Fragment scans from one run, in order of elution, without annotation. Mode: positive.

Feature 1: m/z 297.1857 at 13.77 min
#m/z Int.
81.0698 582
105.0702 477
109.1023 520
142.0781 693
157.1012 860
171.0800 1277
172.0876 643
185.0970 1115
187.0758 1395
199.1121 1041
213.1271 505
215.1073 556
297.1852 10000

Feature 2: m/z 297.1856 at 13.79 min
#m/z Int.
81.0698 511
123.1172 652
131.0869 702
143.0851 565
159.0803 1014
171.0806 1263
185.0968 1010
187.0756 1394
197.0971 449
199.1108 815
201.0928 600
213.0910 668
215.1071 638
297.1851 10000

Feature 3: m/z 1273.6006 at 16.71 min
#m/z Int.
581.2424 1479
637.3047 10000
638.3083 3210
639.3113 660
1273.5996 4417

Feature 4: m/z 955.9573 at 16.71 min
#m/z Int.
301.2173 248
581.2422 2783
637.3044 10000

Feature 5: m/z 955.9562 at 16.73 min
#m/z Int.
285.2215 171
301.2162 357
581.2424 2700
637.3042 10000

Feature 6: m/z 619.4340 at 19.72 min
#m/z Int.
81.0699 6372
95.0851 3013
109.1013 6646
135.1174 4426
159.1177 4673
540.0054 5952
619.4370 10000

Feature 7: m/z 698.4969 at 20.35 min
#m/z Int.
91.0541 356
107.0861 174
119.0856 10000
653.4392 1196
698.4976 3022

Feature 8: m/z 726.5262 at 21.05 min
#m/z Int.
91.0542 299
119.0853 10000
681.4727 1036
726.5299 3154

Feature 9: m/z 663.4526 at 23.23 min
#m/z Int.
147.1164 293
327.0780 446
383.1412 1842
439.2035 6567
495.2660 10000
551.3271 1472
607.3901 2069
663.4526 8940

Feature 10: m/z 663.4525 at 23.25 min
#m/z Int.
147.1168 196
327.0788 413
383.1411 2300
439.2040 7188
495.2661 10000
551.3280 1395
607.3901 2094
663.4523 8350

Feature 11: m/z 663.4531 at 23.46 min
#m/z Int.
327.0773 355
383.1407 2363
439.2041 6807
495.2658 9897
551.3299 1548
607.3903 2068
663.4538 10000

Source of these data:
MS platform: impact II
Preparation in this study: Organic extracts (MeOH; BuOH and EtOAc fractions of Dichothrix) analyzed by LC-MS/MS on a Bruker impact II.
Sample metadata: material: dictyol B; run type: standard
Project: Sea Urchin Feeding studies
